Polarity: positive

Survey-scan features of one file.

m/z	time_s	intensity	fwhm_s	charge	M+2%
674.643	1006	5.8e1	5	-	-
644.601	1006	5.6e1	6	-	-
524.505	1006	5.4e1	4	-	-
613.534	1006	3.4e1	8	-	-
443.332	1006	3.1e1	11	-	-
721.660	1006	2.1e1	4	-	-
555.454	1006	2.1e1	7	-	-
543.445	1006	2.0e1	12	-	-
492.444	1006	2.0e1	6	-	-
541.540	1006	2.0e1	6	-	-
660.618	1007	5.5e1	6	-	-
676.639	1007	5.4e1	6	-	-
651.641	1007	3.9e1	8	-	-
738.682	1007	2.5e1	6	-	-
740.674	1007	2.4e1	6	-	-
124.088	1007	1.0e1	4	-	-
512.504	1007	3.9e1	5	-	-
480.436	1007	2.6e1	5	-	-
751.516	1007	2.2e1	8	-	-
379.307	1007	9.1e0	4	-	-
540.537	1008	5.5e1	18	-	-
548.501	1008	5.4e1	7	-	-
661.618	1008	4.4e1	4	-	-
559.494	1008	2.4e1	6	-	-
437.356	1008	2.2e1	6	-	-
129.989	1008	1.8e1	12	-	-
143.958	1008	9.1e0	5	-	-
617.554	1008	5.4e1	10	-	-
670.616	1008	4.3e1	4	-	-
506.458	1008	2.9e1	6	-	-
760.731	1008	2.4e1	5	-	-
536.504	1009	4.8e1	5	-	-
587.506	1009	3.9e1	5	-	-
589.536	1009	3.7e1	6	-	-
445.320	1009	2.8e1	7	-	-
503.413	1009	2.3e1	5	-	-
516.443	1009	1.0e1	4	-	-
609.596	1009	5.5e1	12	-	-
414.272	1009	4.8e1	3	-	-
682.633	1009	3.8e1	4	-	-
689.661	1009	3.5e1	8	-	-
691.497	1009	1.8e1	3	-	-
534.499	1010	3.9e1	8	-	-
146.981	1010	3.6e1	9	-	-
538.531	1010	6.3e1	4	-	-
546.478	1010	3.5e1	8	-	-
712.646	1010	3.3e1	6	-	-
669.602	1010	3.2e1	7	-	-
619.574	1011	5.3e1	6	-	-
614.528	1011	4.6e1	5	-	-
357.257	1011	3.3e1	5	-	-
496.474	1011	3.1e1	4	-	-
452.408	1011	1.6e1	3	-	-
124.082	1011	8.1e0	6	-	-
536.165	1011	5.1e1	5	-	-
690.668	1011	4.8e1	5	-	-
692.700	1011	4.4e1	4	-	-
597.592	1011	4.4e1	3	-	-
406.327	1011	4.2e1	3	-	-
656.597	1011	4.2e1	3	-	-
535.497	1011	3.4e1	5	-	-
732.709	1011	2.6e1	5	-	-
557.456	1011	2.4e1	4	-	-
717.667	1011	2.4e1	5	-	-
170.094	1011	1.2e1	5	-	-
500.517	1011	1.1e1	5	-	-
652.656	1012	5.4e1	8	-	-
666.660	1012	5.1e1	11	-	-
750.524	1012	3.9e1	7	-	-
498.491	1012	2.5e1	4	-	-
660.632	1012	6.5e1	6	-	-
647.614	1012	6.2e1	9	-	-
678.661	1012	6.1e1	5	-	-
603.556	1012	5.6e1	7	-	-
577.534	1012	4.5e1	3	-	-
509.479	1012	2.6e1	7	-	-
544.477	1012	2.4e1	8	-	-
129.985	1012	2.1e1	11	-	-
526.421	1012	2.0e1	6	-	-
616.565	1013	6.4e1	6	-	-
623.612	1013	5.7e1	10	-	-
574.528	1013	5.0e1	4	-	-
672.617	1013	4.9e1	5	-	-
686.620	1013	4.7e1	5	-	-
671.611	1013	3.4e1	7	-	-
436.341	1013	2.5e1	3	-	-
505.428	1013	2.4e1	5	-	-
116.105	1013	1.0e1	5	-	-
596.597	1013	6.4e1	9	-	-
401.287	1013	4.5e1	6	-	-
628.562	1013	4.4e1	17	-	-
675.652	1013	3.8e1	7	-	-
414.275	1013	3.4e1	6	-	-
673.630	1013	3.3e1	3	-	-
385.286	1013	3.3e1	4	-	-
521.473	1013	2.6e1	8	-	-
764.539	1013	2.2e1	5	-	-
527.422	1013	2.0e1	5	-	-
380.327	1013	2.0e1	6	-	-
623.491	1013	1.7e1	5	-	-
742.496	1013	1.6e1	5	-	-
663.637	1014	5.5e1	8	-	-
581.570	1014	5.4e1	6	-	-
565.541	1014	5.1e1	11	-	-
586.517	1014	4.4e1	10	-	-
629.569	1014	3.9e1	6	-	-
703.652	1014	3.0e1	6	-	-
217.105	1014	2.9e1	14	-	-
598.626	1014	2.6e1	8	-	-
532.469	1014	2.4e1	2	-	-
484.388	1014	2.0e1	8	-	-
542.433	1014	1.8e1	5	-	-
530.477	1014	1.6e1	9	-	-
606.408	1014	9.1e0	3	-	-
540.539	1014	5.1e1	5	-	-
609.611	1014	4.8e1	2	-	-
575.516	1014	4.8e1	18	-	-
642.579	1014	4.5e1	9	-	-
510.494	1014	4.5e1	4	-	-
520.486	1014	3.8e1	4	-	-
406.321	1014	3.1e1	5	-	-
685.637	1014	2.9e1	5	-	-
526.532	1015	4.8e1	12	-	-
688.643	1015	4.7e1	5	-	-
443.328	1015	3.0e1	4	-	-
667.595	1015	3.0e1	5	-	-
533.478	1015	2.7e1	6	-	-
740.636	1015	2.4e1	4	-	-
703.535	1015	1.9e1	3	-	-
533.362	1015	1.6e1	4	-	-
136.017	1015	1.5e1	2	-	-
660.615	1015	5.9e1	6	-	-
633.599	1015	5.5e1	12	-	-
718.688	1015	3.5e1	4	-	-
495.452	1015	1.8e1	4	-	-
102.095	1015	1.4e1	4	-	-
550.522	1016	6.3e1	5	-	-
706.671	1016	5.8e1	5	-	-
663.650	1016	3.9e1	3	-	-
558.491	1016	3.0e1	6	-	-
528.416	1016	2.8e1	4	-	-
583.595	1016	2.7e1	4	-	-
129.988	1016	2.2e1	3	-	-
710.606	1016	2.0e1	5	-	-
468.376	1016	1.4e1	6	-	-
602.547	1016	5.6e1	5	-	-
694.674	1016	4.5e1	3	-	-
682.636	1016	4.0e1	4	-	-
704.674	1016	3.9e1	3	-	-
539.530	1016	3.2e1	12	-	-
599.514	1016	2.8e1	6	-	-
147.933	1016	1.4e1	13	-	-
678.661	1017	6.2e1	4	-	-
692.675	1017	5.2e1	5	-	-
546.488	1017	3.6e1	3	-	-
526.523	1017	3.3e1	5	-	-
750.531	1017	2.9e1	4	-	-
445.317	1017	2.8e1	5	-	-
583.465	1017	1.3e1	4	-	-
770.744	1017	1.2e1	4	-	-
366.314	1017	1.1e1	4	-	-
656.597	1017	4.1e1	4	-	-
525.511	1017	3.9e1	8	-	-
496.481	1017	2.7e1	4	-	-
226.953	1017	1.4e1	4	-	-
441.303	1017	1.0e1	4	-	-
746.712	1018	3.3e1	5	-	-
514.525	1018	1.9e1	3	-	-
470.475	1018	1.3e1	7	-	-
535.495	1018	3.4e1	5	-	-
158.964	1018	1.1e1	6	-	-
591.554	1019	4.9e1	6	-	-
149.028	1019	2.4e1	5	-	-
586.531	1020	3.1e1	3	-	-
313.234	1020	2.7e1	4	-	-
494.465	1020	2.6e1	9	-	-
698.642	1021	5.2e1	7	-	-
695.647	1021	2.9e1	4	-	-
505.442	1021	2.5e1	6	-	-
394.359	1021	2.0e1	5	-	-
483.462	1021	1.5e1	5	-	-
790.617	1021	1.4e1	3	-	-
124.090	1021	1.0e1	5	-	-
633.608	1021	5.9e1	2	-	-
360.324	1021	3.9e1	3	-	-
569.590	1021	3.4e1	3	-	-
542.570	1021	2.8e1	4	-	-
424.357	1021	2.5e1	9	-	-
677.660	1022	5.2e1	5	-	-
670.610	1022	4.9e1	7	-	-
401.288	1022	4.3e1	14	-	-
520.484	1022	4.3e1	6	-	-
710.683	1022	4.0e1	6	-	-
102.125	1022	2.5e1	4	-	-
585.505	1022	2.4e1	3	-	-
380.330	1022	2.1e1	9	-	-
466.403	1022	2.0e1	5	-	-
707.477	1022	1.7e1	6	-	-
577.538	1022	6.6e1	7	-	-
672.632	1022	6.0e1	12	-	-
